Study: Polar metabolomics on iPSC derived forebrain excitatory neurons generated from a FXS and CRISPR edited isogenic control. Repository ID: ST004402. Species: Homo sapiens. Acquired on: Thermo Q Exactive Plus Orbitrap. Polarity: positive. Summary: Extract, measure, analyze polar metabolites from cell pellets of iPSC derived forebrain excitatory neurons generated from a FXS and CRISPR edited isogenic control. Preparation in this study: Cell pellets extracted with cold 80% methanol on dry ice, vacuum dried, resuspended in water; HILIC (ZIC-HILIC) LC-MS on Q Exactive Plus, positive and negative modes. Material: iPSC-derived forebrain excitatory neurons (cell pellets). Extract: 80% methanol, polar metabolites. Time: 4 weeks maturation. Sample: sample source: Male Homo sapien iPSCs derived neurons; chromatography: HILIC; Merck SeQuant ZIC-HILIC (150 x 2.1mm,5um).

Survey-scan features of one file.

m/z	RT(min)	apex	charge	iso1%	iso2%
70.066	13.18	3.2e5	-	-	-
118.091	13.18	6.6e4	-	-	-
120.091	13.18	5.1e4	-	-	-
168.102	13.18	3.4e4	-	-	-
227.102	13.18	2.9e4	-	-	-
354.866	13.18	2.7e4	-	-	-
340.884	13.18	2.2e4	-	-	-
157.108	13.21	5.7e4	-	-	-
175.129	13.21	4.7e4	-	-	-
175.097	13.21	4.2e4	-	-	-
175.143	13.21	4.0e4	-	-	-
275.175	13.21	2.7e4	-	-	-
194.154	13.21	2.4e4	-	-	-
176.116	13.23	2.5e5	1	11	-
194.137	13.23	3.2e4	-	-	-
195.138	13.23	2.4e4	-	-	-
187.108	13.23	2.4e4	-	-	-
167.107	13.23	2.3e4	-	-	-
325.902	13.23	1.9e4	-	-	-
158.092	13.26	2.6e5	-	-	-
386.206	13.26	1.7e5	1	15	-
179.090	13.26	4.9e4	-	-	-
233.915	13.26	4.8e4	-	-	-
212.087	13.26	4.0e4	-	-	-
83.050	13.26	3.1e4	-	-	-
238.115	13.26	3.1e4	-	-	-
149.071	13.26	3.0e4	-	-	-
317.047	13.26	2.7e4	-	-	-
237.081	13.26	2.4e4	-	-	-
156.149	13.26	2.2e4	-	-	-
100.112	13.28	4.0e5	-	-	-
197.101	13.28	2.4e5	1	9	-
219.109	13.28	1.4e5	-	-	-
219.083	13.28	8.6e4	-	-	-
203.223	13.28	6.3e4	-	-	-
317.059	13.28	5.2e4	-	-	-
155.106	13.28	2.4e4	-	-	-
228.123	13.28	2.3e4	-	-	-
168.077	13.28	2.1e4	-	-	-
167.093	13.28	2.0e4	-	-	-
